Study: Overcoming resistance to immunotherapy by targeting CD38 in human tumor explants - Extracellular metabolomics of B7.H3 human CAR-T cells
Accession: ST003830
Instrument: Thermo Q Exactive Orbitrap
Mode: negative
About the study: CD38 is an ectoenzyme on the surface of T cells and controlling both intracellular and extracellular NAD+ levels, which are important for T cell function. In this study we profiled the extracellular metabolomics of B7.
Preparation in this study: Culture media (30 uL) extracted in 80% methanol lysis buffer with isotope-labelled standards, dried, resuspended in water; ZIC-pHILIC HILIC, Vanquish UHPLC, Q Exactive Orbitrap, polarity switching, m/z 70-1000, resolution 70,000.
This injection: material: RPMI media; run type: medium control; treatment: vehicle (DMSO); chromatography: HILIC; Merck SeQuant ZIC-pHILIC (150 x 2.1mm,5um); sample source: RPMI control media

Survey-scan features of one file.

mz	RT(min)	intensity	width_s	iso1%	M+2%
249.026	10.61	3.5e5	8	-	-
399.041	10.61	3.5e5	13	-	-
265.056	10.61	3.4e5	12	-	-
378.950	10.61	3.1e5	5	-	-
228.996	10.61	2.8e5	8	-	-
358.975	10.62	1.5e6	6	-	-
456.952	10.62	6.2e5	6	-	-
175.984	10.62	6.0e5	15	-	-
74.007	10.62	5.4e5	6	-	-
406.031	10.64	2.2e6	6	-	-
424.041	10.64	1.3e6	6	-	-
379.032	10.64	8.1e5	21	-	-
330.952	10.64	5.8e5	6	-	-
434.970	10.64	4.5e5	6	-	-
242.030	10.64	4.3e5	9	-	-
397.043	10.64	4.2e5	21	-	-
310.978	10.64	3.7e5	6	-	-
374.960	10.64	2.6e5	5	-	-
98.974	10.66	1.9e6	5	-	-
423.022	10.66	3.8e5	5	-	-
296.982	10.68	1.9e6	8	-	-
394.959	10.68	1.7e6	6	-	-
314.993	10.68	6.3e5	7	-	-
91.022	10.68	5.5e5	501	-	-
312.977	10.68	5.3e5	5	-	-
304.991	10.68	4.8e5	8	-	-
393.963	10.68	4.7e5	7	-	-
295.986	10.68	4.4e5	9	-	-
122.966	10.68	4.2e5	14	-	-
245.971	10.70	1.7e6	9	-	-
176.926	10.70	7.3e5	9	-	-
245.006	10.70	5.6e5	8	-	-
410.919	10.70	3.9e5	9	-	-
526.832	10.70	3.2e5	13	-	-
194.936	10.72	1.9e6	6	-	-
194.954	10.72	1.8e6	8	-	-
412.869	10.72	1.5e6	12	-	-
294.927	10.72	1.3e6	9	-	-
175.025	10.72	7.1e5	14	-	-
314.893	10.72	6.2e5	12	-	-
156.936	10.72	5.3e5	10	-	-
216.916	10.72	5.2e5	16	-	-
194.873	10.72	4.0e5	9	-	-
325.874	10.72	3.5e5	8	-	-
176.873	10.72	3.3e5	9	-	-
488.877	10.74	2.1e6	13	-	-
496.862	10.74	1.0e6	13	-	-
618.787	10.74	4.8e5	12	-	-
782.811	10.74	4.6e5	8	-	-
341.072	10.74	4.0e5	38	-	-
495.866	10.74	3.8e5	8	-	-
572.790	10.74	3.0e5	7	-	-
220.943	10.74	2.9e5	12	-	-
140.976	10.76	1.6e6	13	-	-
586.854	10.76	1.4e6	10	-	-
510.860	10.76	1.1e6	15	-	-
134.943	10.76	1.0e6	10	-	-
652.757	10.76	9.5e5	9	-	-
732.724	10.76	9.5e5	8	-	-
684.833	10.76	8.3e5	8	-	-
280.909	10.76	4.2e5	15	-	-
426.818	10.76	4.1e5	8	-	-
296.894	10.76	3.4e5	12	-	-
276.885	10.76	3.2e5	9	-	-
401.069	10.76	2.7e5	14	-	-
132.946	10.78	2.7e6	12	-	-
610.801	10.78	2.2e6	16	-	-
198.917	10.78	2.0e6	17	-	-
316.869	10.78	1.9e6	9	-	-
172.025	10.78	1.5e6	10	-	-
88.988	10.78	1.3e6	21	-	-
86.025	10.78	1.1e6	14	-	-
234.913	10.78	7.8e5	19	-	-
175.946	10.78	7.4e5	14	-	-
202.932	10.78	7.4e5	12	-	-
458.853	10.78	7.3e5	14	-	-
428.856	10.78	6.9e5	13	-	-
330.879	10.78	6.9e5	14	-	-
255.912	10.78	6.8e5	13	-	-
296.869	10.78	6.4e5	9	-	-
554.779	10.78	6.2e5	7	-	-
436.827	10.78	6.1e5	13	-	-
256.910	10.78	6.0e5	9	-	-
360.876	10.78	5.7e5	8	-	-
300.909	10.78	5.4e5	13	-	-
237.902	10.78	5.1e5	8	-	-
308.057	10.78	4.9e5	14	-	-
238.899	10.78	4.8e5	7	-	-
259.022	10.78	4.2e5	12	-	-
154.998	10.78	3.7e5	13	-	-
386.835	10.78	3.3e5	8	-	-
167.046	10.78	3.2e5	22	-	-
316.909	10.78	2.6e5	12	-	-
314.880	10.80	1.8e6	12	-	-
394.846	10.80	1.1e6	10	-	-
397.890	10.80	1.1e6	12	-	-
103.003	10.80	1.0e6	13	-	-
474.812	10.80	8.9e5	9	-	-
96.944	10.80	7.0e5	5	-	-
114.019	10.80	5.6e5	33	-	-
